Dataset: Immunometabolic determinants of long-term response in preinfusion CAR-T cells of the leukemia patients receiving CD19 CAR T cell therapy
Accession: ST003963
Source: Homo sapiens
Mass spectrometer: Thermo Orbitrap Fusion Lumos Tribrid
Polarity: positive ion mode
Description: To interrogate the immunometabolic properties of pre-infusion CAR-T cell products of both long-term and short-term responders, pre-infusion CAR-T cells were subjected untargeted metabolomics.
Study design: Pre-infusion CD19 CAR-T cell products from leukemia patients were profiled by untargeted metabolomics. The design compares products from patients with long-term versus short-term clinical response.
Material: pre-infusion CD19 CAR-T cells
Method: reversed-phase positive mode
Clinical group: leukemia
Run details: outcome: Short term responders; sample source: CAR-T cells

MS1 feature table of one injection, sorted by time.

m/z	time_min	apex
367.150	4.11	2.7e5
241.216	4.11	1.4e5
125.986	4.13	4.6e5
146.154	4.13	1.9e5
167.013	4.13	1.6e5
380.149	4.14	6.5e5
125.036	4.15	9.1e5
145.035	4.15	8.0e5
143.040	4.15	8.0e5
201.070	4.15	7.0e5
113.107	4.15	6.2e5
202.107	4.15	5.4e5
136.076	4.15	4.8e5
211.054	4.16	9.6e5
183.085	4.16	5.2e5
280.129	4.16	4.0e5
545.195	4.17	1.0e6
103.050	4.17	9.6e5
399.118	4.17	9.2e5
587.183	4.17	8.0e5
553.173	4.17	7.1e5
202.089	4.17	6.6e5
581.166	4.17	6.4e5
178.283	4.17	6.1e5
574.149	4.17	5.6e5
521.224	4.17	5.0e5
149.079	4.17	4.6e5
543.172	4.17	4.3e5
106.073	4.17	4.0e5
137.079	4.17	3.9e5
165.074	4.17	3.5e5
191.090	4.17	3.3e5
136.021	4.17	2.4e5
140.071	4.17	1.9e5
552.167	4.18	1.1e6
251.042	4.18	6.6e5
127.087	4.18	6.3e5
145.084	4.18	6.0e5
267.015	4.18	4.3e5
403.136	4.18	2.6e5
170.117	4.18	2.6e5
107.049	4.18	1.5e5
377.136	4.19	6.0e5
303.014	4.19	2.2e5
123.117	4.19	1.9e5
153.066	4.20	2.4e5
138.055	4.21	2.0e5
291.070	4.21	1.8e5
201.087	4.21	1.6e5
374.099	4.21	1.5e5
217.105	4.23	5.3e5
120.024	4.23	4.1e5
225.043	4.23	1.8e5
618.813	4.23	1.7e5
219.080	4.23	1.6e5
190.993	4.23	1.5e5
162.998	4.23	1.4e5
113.107	4.24	5.0e5
207.985	4.24	2.2e5
127.075	4.24	1.4e5
203.048	4.25	2.9e5
219.134	4.25	1.5e5
231.084	4.25	3.9e5
125.071	4.25	3.2e5
148.019	4.25	2.1e5
172.977	4.25	1.7e5
137.071	4.25	1.7e5
209.102	4.25	1.6e5
118.086	4.26	1.2e6
125.986	4.26	5.1e5
220.118	4.26	3.9e5
111.055	4.26	3.1e5
130.966	4.26	1.9e5
130.008	4.27	6.4e5
200.972	4.27	1.4e5
663.688	4.28	3.9e5
221.174	4.28	1.5e5
474.173	4.29	2.2e5
113.107	4.30	5.1e5
520.140	4.30	1.7e5
712.076	4.31	6.6e5
712.793	4.31	3.0e5
712.649	4.31	2.9e5
1245.627	4.31	1.9e5
996.704	4.31	1.9e5
712.220	4.32	1.0e6
712.363	4.32	8.4e5
712.506	4.32	6.8e5
830.755	4.32	6.0e5
830.588	4.32	5.7e5
623.318	4.32	3.8e5
623.443	4.32	3.5e5
222.149	4.32	2.7e5
711.933	4.32	2.4e5
623.193	4.32	2.1e5
503.108	4.32	1.6e5
997.104	4.32	1.6e5
996.502	4.33	2.5e5
623.569	4.33	2.4e5
996.904	4.33	2.2e5
830.421	4.33	1.7e5
997.305	4.33	1.7e5
239.111	4.33	1.5e5
179.090	4.34	4.4e5
133.084	4.34	2.7e5
180.102	4.34	2.0e5
130.086	4.34	1.4e5
124.039	4.35	5.2e5
997.473	4.36	1.6e5
298.097	4.36	4.4e5
143.997	4.36	1.9e5
997.222	4.36	1.6e5
695.349	4.37	9.6e5
556.480	4.37	8.2e5
556.681	4.37	6.8e5
695.098	4.37	4.7e5
556.881	4.37	3.3e5
926.461	4.37	1.8e5
557.082	4.37	1.5e5
556.280	4.38	4.8e5
708.511	4.38	2.7e5
708.654	4.38	2.1e5
176.013	4.38	2.0e5
826.091	4.38	1.7e5
125.036	4.39	5.2e5
141.066	4.40	4.9e5
620.074	4.40	1.7e5
157.083	4.40	1.6e5
721.776	4.40	1.5e5
130.008	4.41	5.9e5
528.184	4.41	2.6e5
167.013	4.42	2.0e5
256.176	4.42	1.8e5
705.648	4.43	3.2e5
708.366	4.43	2.7e5
792.243	4.43	2.6e5
833.419	4.43	2.1e5
615.568	4.43	2.1e5
124.059	4.43	2.0e5
825.420	4.43	1.9e5
830.420	4.43	1.8e5
1247.125	4.44	1.2e6
694.929	4.44	1.1e6
694.786	4.44	1.1e6
178.284	4.44	1.1e6
1246.874	4.44	1.0e6
1247.625	4.44	7.9e5
695.216	4.44	7.8e5
998.101	4.44	7.6e5
707.648	4.44	7.3e5
712.362	4.44	7.0e5
619.069	4.44	6.9e5
707.504	4.44	6.2e5
712.219	4.44	6.0e5
707.789	4.44	5.5e5
623.317	4.44	5.1e5
998.302	4.44	4.9e5
714.362	4.44	4.6e5
997.900	4.44	4.6e5
825.587	4.44	4.1e5
623.192	4.44	4.1e5
707.933	4.44	3.9e5
712.648	4.44	3.8e5
998.501	4.44	3.7e5
703.504	4.44	3.6e5
619.319	4.44	3.6e5
679.211	4.44	3.5e5
701.644	4.44	3.3e5
820.754	4.44	3.3e5
705.932	4.44	3.2e5
705.504	4.44	3.0e5
997.702	4.44	2.7e5
716.646	4.44	2.6e5
830.587	4.44	2.5e5
110.389	4.44	2.3e5
110.411	4.44	2.1e5
718.223	4.44	2.1e5
137.987	4.44	2.1e5
594.309	4.44	2.0e5
1254.608	4.44	2.0e5
202.089	4.44	2.0e5
137.959	4.44	1.9e5
1251.117	4.44	1.8e5
1254.861	4.44	1.6e5
110.434	4.44	1.5e5
110.367	4.44	1.4e5
695.072	4.45	9.6e5
715.508	4.45	8.5e5
619.194	4.45	8.3e5
1001.910	4.45	7.5e5
834.591	4.45	7.2e5
714.505	4.45	7.2e5
618.944	4.45	6.7e5
714.648	4.45	6.5e5
625.442	4.45	5.9e5
1252.377	4.45	5.8e5
1252.130	4.45	5.8e5
721.367	4.45	5.6e5
626.948	4.45	4.5e5
1004.290	4.45	4.4e5
708.222	4.45	4.1e5
1246.623	4.45	3.9e5
712.510	4.45	3.9e5
623.444	4.45	3.6e5
715.360	4.45	3.5e5
714.216	4.45	3.4e5
705.360	4.45	3.3e5
699.500	4.45	3.3e5
699.642	4.45	3.2e5
820.585	4.45	3.0e5
625.067	4.45	3.0e5
722.228	4.45	2.9e5
708.076	4.45	2.8e5
614.188	4.45	2.6e5
720.224	4.45	2.5e5
1251.373	4.45	2.4e5
625.317	4.45	2.3e5
810.917	4.45	2.3e5
837.083	4.45	2.3e5
619.694	4.45	2.2e5
1002.699	4.45	2.2e5
792.077	4.45	1.5e5
183.077	4.45	1.5e5
716.225	4.45	1.2e6
626.698	4.45	9.3e5
626.322	4.45	9.1e5
631.701	4.45	8.4e5
631.576	4.45	8.2e5
841.763	4.45	7.8e5
1001.509	4.45	6.9e5
631.450	4.45	6.2e5
841.596	4.45	5.8e5
722.086	4.45	5.3e5
626.196	4.45	4.7e5
631.826	4.45	3.5e5
612.185	4.45	2.9e5
707.361	4.45	2.8e5
623.573	4.45	2.6e5
253.128	4.45	2.4e5
703.362	4.45	2.0e5
832.419	4.45	1.8e5
684.204	4.45	1.6e5
1001.097	4.45	1.6e5
275.110	4.45	1.4e5
721.800	4.46	1.0e6
721.512	4.46	7.7e5
721.943	4.46	6.1e5
716.367	4.46	6.1e5
1002.108	4.46	5.6e5
1002.308	4.46	5.3e5
1001.709	4.46	5.2e5
1009.915	4.46	4.5e5
838.926	4.46	3.7e5
1010.114	4.46	3.6e5
629.447	4.46	3.2e5
1006.305	4.46	2.2e5
1004.493	4.46	1.8e5
719.367	4.47	6.2e5
719.223	4.47	5.1e5
629.573	4.47	2.7e5
677.495	4.47	2.5e5
719.796	4.47	2.5e5
718.936	4.47	2.2e5
838.759	4.47	2.2e5
1262.393	4.47	1.7e5
359.083	4.48	7.6e5
328.118	4.48	4.1e5
215.060	4.48	3.8e5
348.124	4.48	3.3e5
137.046	4.48	3.2e5
241.060	4.48	2.8e5
510.153	4.48	2.5e5
252.002	4.48	2.5e5
1006.907	4.48	2.5e5
494.185	4.48	2.3e5
481.200	4.48	2.3e5
787.659	4.48	2.2e5
264.076	4.48	2.2e5
195.054	4.48	2.1e5
218.070	4.48	2.0e5
381.065	4.48	2.0e5
839.260	4.48	1.7e5
250.032	4.48	1.6e5
293.029	4.48	1.5e5
533.135	4.48	1.4e5
135.075	4.49	1.1e6
106.076	4.49	1.0e6
117.064	4.49	9.4e5
223.049	4.49	8.8e5
232.059	4.49	5.6e5
153.085	4.49	5.6e5
719.081	4.49	5.5e5
238.076	4.49	5.0e5
351.103	4.49	4.8e5
365.093	4.49	4.5e5
213.065	4.49	4.3e5
342.107	4.49	4.1e5
367.091	4.49	4.1e5
172.059	4.49	3.0e5
787.086	4.49	2.8e5
357.070	4.49	2.7e5
125.538	4.49	2.4e5
216.081	4.49	2.2e5
1006.507	4.49	1.9e5
266.118	4.49	1.8e5
140.070	4.49	1.6e5
403.047	4.49	1.5e5
532.135	4.49	1.4e5
205.097	4.50	1.2e6
549.511	4.50	1.2e6
987.712	4.50	1.1e6
549.400	4.50	1.0e6
549.289	4.50	9.1e5
618.575	4.50	8.2e5
1234.387	4.50	5.6e5
787.373	4.50	3.4e5
1240.383	4.50	3.3e5
549.734	4.50	3.2e5
992.909	4.50	2.3e5
528.184	4.50	2.1e5
227.176	4.50	1.8e5
1101.919	4.50	1.7e5
786.944	4.50	1.6e5
146.060	4.50	1.6e5
160.116	4.50	1.5e5
917.931	4.50	1.4e5
830.433	4.51	5.5e5
623.076	4.51	5.0e5
623.328	4.51	4.9e5
712.230	4.51	4.8e5
830.266	4.51	3.6e5
787.516	4.51	3.6e5
711.657	4.51	3.5e5
594.107	4.51	2.8e5
1101.718	4.51	2.4e5
1240.134	4.51	2.3e5
622.826	4.51	2.3e5
708.367	4.51	1.8e5
495.089	4.51	1.7e5
380.057	4.51	1.5e5
1248.626	4.51	1.4e5
624.696	4.51	1.4e5
711.944	4.52	6.2e5
787.229	4.52	5.9e5
623.202	4.52	5.5e5
622.952	4.52	4.0e5
717.661	4.52	2.8e5
996.517	4.52	2.6e5
918.099	4.52	2.6e5
996.317	4.52	2.5e5
1245.144	4.52	2.2e5
628.455	4.52	2.0e5
628.078	4.52	1.9e5
593.706	4.52	1.7e5
996.716	4.52	1.7e5
628.330	4.53	3.9e5
712.372	4.53	3.1e5
996.114	4.53	2.6e5
717.803	4.53	2.4e5
152.107	4.53	2.3e5
998.904	4.53	2.3e5
717.947	4.53	1.9e5
1248.377	4.53	1.8e5
786.164	4.53	1.7e5
628.205	4.54	3.5e5
837.268	4.54	2.3e5
718.086	4.54	2.0e5
715.371	4.54	1.6e5
131.081	4.55	2.2e5
1062.939	4.55	1.8e5
124.087	4.55	1.5e5
196.133	4.55	1.5e5
118.086	4.56	1.2e6
677.888	4.56	2.7e5
187.108	4.56	2.7e5
283.175	4.57	8.8e5
300.202	4.57	8.5e5
230.098	4.57	5.4e5
115.086	4.57	4.6e5
452.261	4.57	2.5e5
948.709	4.57	1.6e5
207.113	4.57	5.0e5
162.111	4.57	3.7e5
209.113	4.57	3.2e5
104.058	4.57	1.9e5
832.924	4.57	1.7e5
231.170	4.58	1.7e5
998.304	4.59	3.3e5
713.650	4.60	7.2e5
124.039	4.60	4.1e5
713.077	4.60	2.7e5
624.319	4.60	2.6e5
713.363	4.61	1.1e6
713.507	4.61	1.0e6
713.220	4.61	8.8e5
832.089	4.61	8.0e5
713.793	4.61	6.2e5
831.922	4.61	6.1e5
713.936	4.61	3.6e5
998.504	4.61	3.5e5
